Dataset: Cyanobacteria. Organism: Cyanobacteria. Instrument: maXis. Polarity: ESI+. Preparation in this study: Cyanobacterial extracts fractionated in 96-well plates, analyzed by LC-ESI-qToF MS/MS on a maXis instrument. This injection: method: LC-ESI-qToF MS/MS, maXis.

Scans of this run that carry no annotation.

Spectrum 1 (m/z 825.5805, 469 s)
{"ions": [[823.551, 468], [792.393, 442], [783.495, 432], [603.463, 1000], [586.460, 432], [585.445, 658], [571.315, 478], [454.157, 478], [451.345, 442], [411.283, 432], [373.098, 432], [369.257, 442], [349.228, 604], [348.229, 424], [274.189, 424], [257.223, 432], [217.153, 432], [103.057, 450]]}

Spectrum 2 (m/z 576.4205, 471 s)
{"ions": [[562.278, 160], [445.231, 150], [409.271, 150], [407.180, 150], [340.354, 143], [331.154, 143], [327.111, 143], [301.105, 182], [293.222, 150], [268.137, 267], [267.144, 274], [266.135, 1000], [226.952, 394], [223.094, 248], [210.076, 182], [188.071, 147], [176.068, 437], [169.084, 287]]}

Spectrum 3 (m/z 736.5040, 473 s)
{"ions": [[603.293, 183], [600.417, 176], [578.400, 275], [577.388, 454], [576.385, 1000], [437.283, 409], [392.871, 173], [382.811, 197], [298.091, 169], [290.183, 166], [266.135, 387], [246.192, 176], [208.829, 166], [191.145, 187], [177.075, 173], [176.068, 482], [174.965, 162], [149.131, 183]]}

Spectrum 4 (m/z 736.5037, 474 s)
{"ions": [[733.568, 43], [730.704, 45], [578.393, 136], [577.389, 432], [576.385, 1000], [466.885, 54], [438.378, 43], [438.291, 137], [437.289, 352], [320.136, 53], [313.273, 53], [267.141, 65], [266.136, 240], [264.117, 47], [190.099, 50], [183.062, 102], [176.070, 166], [169.083, 135]]}

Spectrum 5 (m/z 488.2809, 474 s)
{"ions": [[485.554, 635], [485.321, 892], [451.800, 1000], [430.783, 621], [412.190, 703], [343.267, 743], [309.883, 730], [305.683, 649], [269.190, 621], [257.082, 703], [254.148, 730], [226.943, 676], [211.900, 635], [210.079, 743], [161.060, 621], [137.130, 743], [111.119, 662], [105.072, 635]]}

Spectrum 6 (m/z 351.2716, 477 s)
{"ions": [[349.238, 53], [349.178, 151], [333.239, 137], [327.160, 74], [296.694, 43], [292.700, 40], [285.185, 46], [260.054, 44], [250.149, 195], [249.146, 1000], [223.134, 52], [208.141, 102], [208.106, 43], [207.061, 45], [179.103, 81], [149.094, 90], [141.125, 41], [91.054, 42]]}

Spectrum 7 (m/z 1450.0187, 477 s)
{"ions": [[1028.387, 47], [1009.116, 44], [966.086, 47], [872.421, 47], [739.473, 105], [738.466, 104], [737.638, 44], [737.457, 518], [737.038, 42], [736.600, 42], [736.458, 1000], [730.499, 47], [715.463, 64], [649.210, 43], [472.271, 48], [413.213, 41], [322.163, 59], [297.157, 47]]}

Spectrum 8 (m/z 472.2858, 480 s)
{"ions": [[470.383, 581], [465.751, 570], [462.247, 860], [451.703, 581], [436.273, 656], [415.246, 602], [395.315, 559], [375.224, 645], [337.221, 904], [289.143, 624], [287.231, 570], [263.128, 549], [256.145, 559], [236.136, 634], [226.964, 559], [226.077, 591], [225.085, 602], [145.067, 1000]]}

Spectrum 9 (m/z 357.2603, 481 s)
{"ions": [[355.233, 716], [328.144, 612], [293.188, 597], [293.109, 612], [290.136, 761], [270.170, 612], [269.193, 672], [265.264, 761], [258.162, 866], [257.187, 687], [242.097, 612], [198.153, 687], [189.115, 881], [164.143, 1000], [156.890, 612], [147.124, 731], [115.036, 597], [112.863, 731]]}

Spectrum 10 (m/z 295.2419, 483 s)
{"ions": [[293.210, 1000], [285.144, 157], [276.692, 152], [275.191, 184], [264.237, 152], [257.244, 138], [250.107, 135], [249.101, 149], [233.226, 144], [226.950, 157], [217.020, 135], [211.220, 141], [191.182, 168], [177.125, 220], [160.133, 385], [142.079, 141], [141.089, 133], [125.131, 141]]}

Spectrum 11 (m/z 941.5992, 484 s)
{"ions": [[924.524, 612], [854.502, 775], [831.468, 549], [814.451, 495], [813.460, 559], [759.407, 576], [745.381, 819], [718.370, 495], [717.362, 531], [704.356, 819], [703.352, 1000], [631.331, 883], [619.248, 612], [365.224, 559], [363.090, 486], [343.229, 522], [275.036, 486], [258.069, 495]]}

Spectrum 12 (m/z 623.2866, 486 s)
{"ions": [[621.384, 193], [621.310, 152], [621.236, 379], [608.419, 365], [552.263, 138], [537.239, 198], [536.241, 1000], [524.232, 133], [521.223, 159], [503.217, 283], [498.328, 133], [493.214, 184], [492.249, 297], [491.208, 606], [477.226, 220], [339.235, 164], [316.180, 135], [311.002, 130]]}

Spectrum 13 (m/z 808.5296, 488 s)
{"ions": [[806.592, 423], [805.613, 639], [805.272, 375], [673.272, 340], [648.402, 1000], [643.485, 333], [583.251, 479], [504.334, 340], [402.288, 319], [394.202, 347], [392.178, 403], [339.166, 403], [338.156, 854], [292.902, 403], [287.252, 431], [251.169, 361], [176.070, 472], [152.998, 382]]}

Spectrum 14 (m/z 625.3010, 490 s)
{"ions": [[623.251, 1000], [581.277, 265], [567.253, 221], [566.249, 458], [565.246, 458], [539.259, 355], [538.258, 529], [537.238, 507], [536.244, 311], [522.275, 271], [521.255, 380], [493.262, 330], [492.215, 262], [467.233, 358], [466.241, 442], [451.217, 290], [445.281, 212], [313.276, 215]]}

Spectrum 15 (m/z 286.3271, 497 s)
{"ions": [[284.336, 470], [284.296, 1000], [273.116, 248], [268.298, 308], [259.062, 253], [251.192, 253], [239.195, 237], [225.241, 227], [220.937, 227], [186.184, 258], [185.136, 273], [183.990, 273], [166.801, 232], [163.945, 232], [159.116, 253], [147.119, 248], [145.115, 232], [105.070, 278]]}

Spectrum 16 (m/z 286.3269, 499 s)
{"ions": [[284.297, 1000], [268.140, 469], [261.250, 469], [237.220, 432], [220.935, 568], [219.213, 496], [207.133, 424], [197.230, 496], [189.164, 604], [188.044, 415], [170.093, 505], [159.121, 496], [156.093, 405], [150.943, 405], [141.132, 432], [135.117, 478], [124.120, 550], [95.085, 712]]}

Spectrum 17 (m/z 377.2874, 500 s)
{"ions": [[375.245, 235], [375.214, 118], [360.264, 186], [359.255, 226], [306.102, 120], [290.180, 348], [289.177, 1000], [280.164, 124], [259.203, 180], [259.113, 144], [248.175, 543], [237.146, 350], [209.111, 140], [208.146, 169], [175.110, 164], [169.098, 115], [161.131, 155], [101.000, 124]]}

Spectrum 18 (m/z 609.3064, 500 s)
{"ions": [[591.255, 677], [577.237, 323], [560.239, 442], [559.233, 903], [550.251, 1000], [549.247, 301], [531.236, 991], [522.255, 297], [516.241, 297], [515.249, 389], [513.234, 332], [503.242, 363], [486.201, 319], [477.230, 615], [476.219, 677], [475.214, 465], [461.216, 358], [164.922, 385]]}

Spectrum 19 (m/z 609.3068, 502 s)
{"ions": [[592.263, 424], [591.261, 959], [560.237, 327], [559.232, 833], [551.269, 385], [550.255, 1000], [533.247, 374], [532.244, 602], [531.235, 853], [521.247, 343], [515.243, 456], [504.250, 385], [504.215, 293], [503.238, 367], [486.206, 435], [485.232, 471], [478.233, 285], [477.225, 487]]}

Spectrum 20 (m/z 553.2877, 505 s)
{"ions": [[551.654, 734], [551.401, 922], [551.355, 1000], [536.762, 781], [516.785, 766], [509.118, 766], [506.746, 922], [499.288, 781], [451.475, 719], [426.761, 797], [370.975, 938], [334.316, 719], [257.111, 734], [216.107, 766], [201.154, 766], [147.124, 812], [142.938, 719], [135.115, 750]]}

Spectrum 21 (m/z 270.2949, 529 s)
{"ions": [[235.099, 352], [229.198, 324], [227.124, 343], [223.203, 1000], [205.208, 380], [192.039, 361], [187.145, 324], [175.032, 343], [137.961, 389], [125.095, 417], [119.086, 509], [109.100, 334], [77.030, 417]]}

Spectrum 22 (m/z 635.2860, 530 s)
{"ions": [[633.459, 184], [597.299, 139], [577.242, 131], [551.253, 182], [550.250, 161], [549.244, 279], [548.245, 1000], [504.248, 393], [503.245, 352], [502.234, 187], [501.224, 448], [500.220, 884], [499.213, 551], [498.905, 163], [489.229, 408], [362.939, 148], [301.211, 146], [295.191, 135]]}

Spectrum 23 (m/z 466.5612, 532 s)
{"ions": [[464.324, 727], [463.483, 745], [449.816, 673], [426.803, 727], [381.735, 745], [379.817, 727], [344.250, 855], [343.250, 673], [333.204, 873], [242.280, 655], [239.199, 800], [230.903, 655], [219.099, 891], [214.256, 1000], [207.176, 982], [189.187, 927], [180.150, 673], [137.058, 673]]}

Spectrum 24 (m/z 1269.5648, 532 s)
{"ions": [[638.270, 48], [637.257, 130], [636.251, 356], [635.251, 1000], [548.244, 75]]}

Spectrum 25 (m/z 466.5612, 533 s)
{"ions": [[464.303, 573], [461.218, 573], [457.244, 677], [433.252, 544], [424.273, 632], [382.181, 764], [361.950, 529], [299.102, 529], [293.061, 647], [289.038, 661], [282.255, 529], [251.125, 529], [243.287, 677], [240.887, 529], [223.095, 750], [220.943, 647], [214.253, 1000], [173.101, 691]]}

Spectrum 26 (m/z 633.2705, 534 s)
{"ions": [[631.383, 315], [548.239, 530], [547.227, 291], [546.227, 849], [531.221, 279], [504.270, 319], [503.242, 574], [502.237, 323], [501.224, 442], [500.219, 470], [498.917, 303], [498.202, 1000], [497.196, 327], [487.209, 323], [483.190, 335], [430.915, 323], [362.921, 359], [226.952, 526]]}

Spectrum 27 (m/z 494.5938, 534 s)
{"ions": [[466.276, 1000], [459.366, 732], [445.248, 892], [430.300, 786], [385.992, 732], [346.357, 732], [324.786, 786], [311.849, 964], [288.918, 786], [279.194, 714], [255.143, 821], [242.280, 732], [239.087, 875], [228.996, 946], [227.949, 714], [220.934, 839], [133.098, 750], [133.064, 767]]}

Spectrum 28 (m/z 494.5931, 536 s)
{"ions": [[492.434, 519], [491.317, 683], [485.349, 506], [473.788, 582], [449.297, 468], [369.142, 494], [326.298, 494], [288.928, 582], [270.317, 1000], [259.247, 595], [255.092, 544], [250.851, 519], [242.286, 962], [237.120, 557], [226.953, 468], [205.014, 481], [178.998, 468], [78.880, 722]]}

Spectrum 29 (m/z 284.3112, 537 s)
{"ions": [[274.107, 754], [268.296, 585], [266.254, 646], [265.250, 1000], [256.270, 785], [241.203, 831], [227.196, 677], [223.087, 723], [214.041, 785], [191.179, 631], [186.182, 646], [158.151, 662], [156.178, 739], [135.052, 693], [107.085, 862], [103.075, 631], [93.070, 646], [91.062, 585]]}

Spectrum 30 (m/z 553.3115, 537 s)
{"ions": [[550.487, 329], [550.333, 329], [536.290, 398], [535.269, 844], [525.243, 770], [524.238, 621], [510.294, 416], [509.291, 1000], [505.233, 453], [503.246, 571], [480.251, 789], [477.262, 429], [452.212, 621], [451.215, 609], [422.234, 398], [421.240, 546], [393.209, 553], [109.937, 323]]}

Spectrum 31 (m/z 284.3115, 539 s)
{"ions": [[265.251, 400], [247.246, 1000], [227.177, 357], [218.245, 409], [215.072, 357], [200.201, 417], [199.165, 339], [185.152, 400], [182.863, 417], [163.151, 452], [157.164, 461], [154.086, 409], [147.996, 365], [143.108, 357], [139.113, 487], [107.090, 583], [102.090, 443], [101.061, 383]]}

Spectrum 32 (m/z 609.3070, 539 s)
{"ions": [[573.836, 127], [569.283, 117], [552.262, 155], [552.139, 117], [551.257, 421], [550.257, 1000], [535.249, 214], [522.212, 202], [478.230, 194], [477.224, 379], [463.218, 172], [462.207, 160], [450.208, 117], [435.213, 160], [359.082, 115], [335.270, 120], [304.138, 147], [224.910, 135]]}

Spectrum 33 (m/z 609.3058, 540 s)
{"ions": [[606.414, 236], [599.910, 222], [552.258, 204], [551.256, 389], [550.251, 1000], [544.274, 171], [534.275, 186], [521.218, 350], [479.235, 175], [478.230, 339], [477.226, 282], [404.930, 196], [313.154, 171], [281.132, 200], [266.097, 214], [231.069, 193], [215.107, 196], [164.922, 207]]}

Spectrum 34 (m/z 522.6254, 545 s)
{"ions": [[520.576, 1000], [498.222, 610], [496.775, 623], [481.281, 584], [479.179, 675], [448.260, 688], [325.113, 584], [271.317, 571], [258.191, 545], [249.105, 675], [246.855, 571], [243.064, 636], [225.128, 662], [194.995, 571], [194.870, 532], [189.168, 597], [157.012, 636], [113.051, 753]]}

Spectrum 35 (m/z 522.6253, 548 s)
{"ions": [[520.574, 921], [519.331, 651], [512.772, 619], [487.412, 699], [477.251, 794], [461.745, 715], [461.138, 556], [423.339, 635], [394.148, 651], [390.305, 556], [355.198, 746], [320.863, 492], [270.119, 571], [209.019, 683], [194.992, 635], [192.072, 683], [149.134, 778], [111.048, 1000]]}

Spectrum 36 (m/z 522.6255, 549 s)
{"ions": [[520.316, 809], [519.370, 635], [500.338, 667], [488.818, 1000], [427.354, 1000], [385.181, 778], [381.295, 730], [381.085, 667], [355.288, 714], [327.935, 762], [318.189, 809], [238.909, 905], [238.153, 730], [195.972, 698], [169.129, 698], [150.850, 683], [125.095, 889], [109.098, 794]]}

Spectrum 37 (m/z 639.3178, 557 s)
{"ions": [[636.391, 570], [624.421, 607], [562.254, 692], [553.267, 551], [552.270, 579], [551.262, 598], [537.250, 495], [535.274, 850], [507.282, 607], [504.242, 963], [503.253, 757], [492.245, 598], [451.215, 598], [424.902, 514], [422.237, 532], [285.246, 1000], [251.267, 505], [246.724, 561]]}

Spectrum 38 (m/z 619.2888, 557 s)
{"ions": [[616.482, 598], [582.033, 563], [575.269, 632], [573.257, 977], [568.330, 540], [561.443, 506], [559.231, 563], [535.286, 1000], [528.207, 552], [516.241, 586], [500.224, 529], [499.209, 736], [477.273, 506], [472.256, 529], [462.332, 529], [417.002, 540], [394.302, 506], [203.984, 506]]}

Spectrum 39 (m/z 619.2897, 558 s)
{"ions": [[617.425, 729], [617.367, 211], [617.238, 1000], [616.472, 315], [603.321, 219], [583.417, 215], [573.249, 181], [560.255, 244], [559.229, 226], [558.276, 178], [527.205, 389], [519.364, 181], [511.395, 196], [476.848, 189], [463.741, 181], [313.296, 189], [265.239, 185], [256.270, 181]]}

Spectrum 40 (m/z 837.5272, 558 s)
{"ions": [[835.691, 243], [835.422, 336], [634.864, 262], [612.457, 617], [611.457, 1000], [583.258, 411], [569.224, 243], [373.284, 229], [373.235, 392], [314.276, 252], [313.278, 238], [279.242, 229], [246.115, 243], [236.147, 252], [234.096, 234], [226.949, 495], [184.074, 374], [173.136, 224]]}

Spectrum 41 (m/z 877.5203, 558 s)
{"ions": [[875.453, 470], [873.497, 402], [839.465, 573], [833.453, 470], [807.382, 280], [631.489, 378], [623.255, 299], [621.232, 378], [605.914, 299], [583.252, 1000], [577.240, 354], [393.075, 305], [331.043, 323], [291.199, 311], [201.025, 274], [184.071, 506], [168.099, 293], [124.052, 293]]}

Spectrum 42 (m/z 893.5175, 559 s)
{"ions": [[891.566, 231], [891.446, 1000], [875.458, 455], [851.446, 269], [807.423, 266], [766.370, 241], [758.355, 283], [669.281, 269], [627.461, 297], [585.234, 231], [584.242, 482], [583.252, 751], [543.173, 224], [387.032, 220], [386.236, 269], [286.980, 412], [270.985, 416], [226.950, 451]]}

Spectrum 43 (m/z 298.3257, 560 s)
{"ions": [[280.213, 36], [279.238, 38], [258.822, 34], [258.273, 51], [257.268, 188], [256.263, 1000], [241.034, 32], [239.240, 38], [220.941, 36], [196.212, 35], [189.163, 34], [168.114, 53], [167.163, 43], [160.125, 36], [134.005, 32], [97.097, 32]]}

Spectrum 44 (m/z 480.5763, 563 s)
{"ions": [[462.825, 701], [439.302, 582], [436.400, 776], [405.024, 761], [399.218, 642], [375.860, 597], [370.157, 701], [367.321, 1000], [357.938, 746], [293.768, 627], [250.152, 895], [240.274, 821], [229.207, 806], [212.089, 672], [197.027, 627], [189.094, 895], [152.952, 627], [148.111, 612]]}

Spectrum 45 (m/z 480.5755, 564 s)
{"ions": [[477.864, 418], [433.365, 377], [433.170, 490], [380.162, 388], [375.246, 408], [367.309, 388], [344.752, 429], [343.136, 357], [310.350, 408], [292.051, 592], [270.315, 449], [262.926, 520], [256.308, 551], [250.111, 684], [242.283, 367], [228.268, 1000], [198.998, 480], [173.152, 469]]}

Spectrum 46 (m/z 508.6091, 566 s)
{"ions": [[506.522, 284], [506.374, 396], [495.392, 284], [425.152, 440], [417.245, 328], [403.307, 306], [306.896, 321], [296.208, 336], [295.168, 306], [290.150, 276], [284.302, 366], [256.263, 328], [216.918, 336], [199.065, 388], [183.202, 291], [178.125, 321], [144.933, 328], [142.936, 1000]]}

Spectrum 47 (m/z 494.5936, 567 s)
{"ions": [[492.547, 1000], [492.307, 608], [465.796, 649], [452.496, 635], [444.224, 608], [433.867, 608], [424.717, 649], [382.116, 865], [378.875, 581], [311.217, 595], [299.809, 622], [288.917, 851], [242.289, 946], [238.098, 622], [211.139, 703], [209.011, 595], [201.069, 608], [124.049, 581]]}

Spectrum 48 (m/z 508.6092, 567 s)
{"ions": [[506.581, 219], [505.484, 136], [505.440, 158], [505.305, 169], [495.401, 161], [486.253, 147], [460.182, 136], [444.136, 154], [432.500, 154], [426.931, 143], [329.177, 194], [328.210, 147], [288.931, 140], [287.148, 140], [226.944, 161], [215.082, 154], [147.119, 136], [142.939, 1000]]}

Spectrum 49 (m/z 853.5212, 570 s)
{"ions": [[851.569, 220], [851.449, 204], [839.484, 183], [838.484, 364], [837.474, 746], [836.469, 403], [835.459, 1000], [689.535, 150], [628.462, 441], [627.458, 744], [610.455, 144], [609.448, 464], [512.513, 139], [389.230, 295], [373.231, 139], [315.188, 605], [313.270, 191], [164.917, 143]]}

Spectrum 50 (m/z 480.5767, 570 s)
{"ions": [[478.578, 736], [478.373, 811], [478.325, 773], [478.286, 698], [478.082, 736], [477.399, 773], [464.345, 660], [415.321, 1000], [411.877, 849], [391.285, 698], [382.828, 717], [370.347, 793], [354.407, 736], [334.994, 660], [280.953, 906], [270.322, 793], [268.297, 755], [249.174, 962]]}

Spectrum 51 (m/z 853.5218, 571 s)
{"ions": [[851.563, 176], [839.485, 145], [838.466, 316], [837.472, 778], [836.463, 445], [835.459, 1000], [629.461, 142], [628.458, 241], [627.457, 614], [612.457, 186], [611.458, 344], [610.443, 182], [609.448, 501], [373.231, 165], [371.217, 187], [353.261, 148], [315.194, 189], [313.274, 272]]}

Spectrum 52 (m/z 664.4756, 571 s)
{"ions": [[661.955, 710], [661.445, 1000], [646.411, 678], [602.184, 968], [579.360, 694], [540.896, 790], [495.274, 903], [407.301, 710], [381.291, 710], [365.206, 710], [362.943, 855], [362.662, 758], [311.301, 694], [293.212, 806], [282.907, 710], [232.954, 855], [232.144, 758], [146.063, 726]]}

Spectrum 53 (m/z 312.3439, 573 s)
{"ions": [[310.304, 1000], [310.234, 444], [310.126, 377], [304.996, 557], [285.972, 425], [251.744, 510], [243.021, 406], [242.109, 453], [236.129, 406], [232.199, 444], [226.953, 387], [212.860, 396], [192.897, 406], [181.161, 547], [179.147, 368], [175.147, 368], [174.942, 396], [133.151, 368]]}

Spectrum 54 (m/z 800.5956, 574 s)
{"ions": [[798.515, 119], [782.563, 101], [727.004, 110], [666.534, 115], [625.521, 481], [624.515, 1000], [610.476, 110], [574.315, 95], [561.462, 91], [554.434, 99], [515.387, 95], [494.556, 146], [468.249, 93], [335.219, 93], [241.169, 104], [226.948, 161], [184.076, 146], [123.082, 104]]}

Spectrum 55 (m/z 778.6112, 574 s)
{"ions": [[760.546, 109], [604.536, 206], [603.536, 464], [602.533, 1000], [585.517, 199], [584.524, 328], [567.513, 201], [566.513, 226], [548.505, 225], [326.266, 105], [300.289, 281], [296.136, 103], [283.284, 269], [282.278, 911], [265.253, 222], [264.265, 308], [252.267, 133], [109.102, 95]]}

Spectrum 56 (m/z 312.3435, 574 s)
{"ions": [[310.304, 1000], [297.157, 580], [274.153, 551], [270.287, 652], [247.123, 551], [212.930, 551], [170.156, 551], [157.052, 507], [88.073, 652]]}

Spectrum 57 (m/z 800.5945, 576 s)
{"ions": [[798.035, 41], [682.475, 43], [667.536, 44], [626.522, 58], [625.519, 339], [624.515, 1000], [606.510, 61], [574.315, 54], [494.560, 48], [466.525, 61], [398.288, 52], [350.272, 45], [343.327, 42], [288.221, 50], [213.157, 45], [197.983, 41], [184.073, 49], [135.080, 44]]}

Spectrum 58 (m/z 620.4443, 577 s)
{"ions": [[618.936, 934], [618.434, 1000], [617.921, 600], [610.448, 560], [609.418, 560], [588.407, 787], [572.318, 840], [485.135, 587], [385.766, 707], [361.230, 573], [352.896, 760], [340.116, 720], [339.331, 680], [307.120, 547], [226.953, 733], [188.036, 640], [164.922, 733], [161.106, 840]]}

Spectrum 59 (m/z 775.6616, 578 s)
{"ions": [[604.538, 91], [603.540, 327], [602.535, 1000], [585.528, 84], [584.524, 180], [566.512, 140], [439.387, 107], [380.316, 58], [340.279, 120], [300.289, 165], [284.272, 112], [283.285, 94], [282.279, 378], [270.279, 64], [265.254, 167], [264.267, 133], [252.270, 226], [247.247, 74]]}

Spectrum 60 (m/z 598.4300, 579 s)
{"ions": [[596.929, 800], [596.364, 900], [595.377, 833], [595.311, 650], [587.900, 817], [561.392, 700], [556.319, 734], [509.317, 633], [430.914, 700], [394.868, 683], [362.927, 1000], [320.793, 717], [301.175, 983], [262.178, 633], [254.146, 934], [244.155, 683], [226.956, 783], [166.090, 734]]}
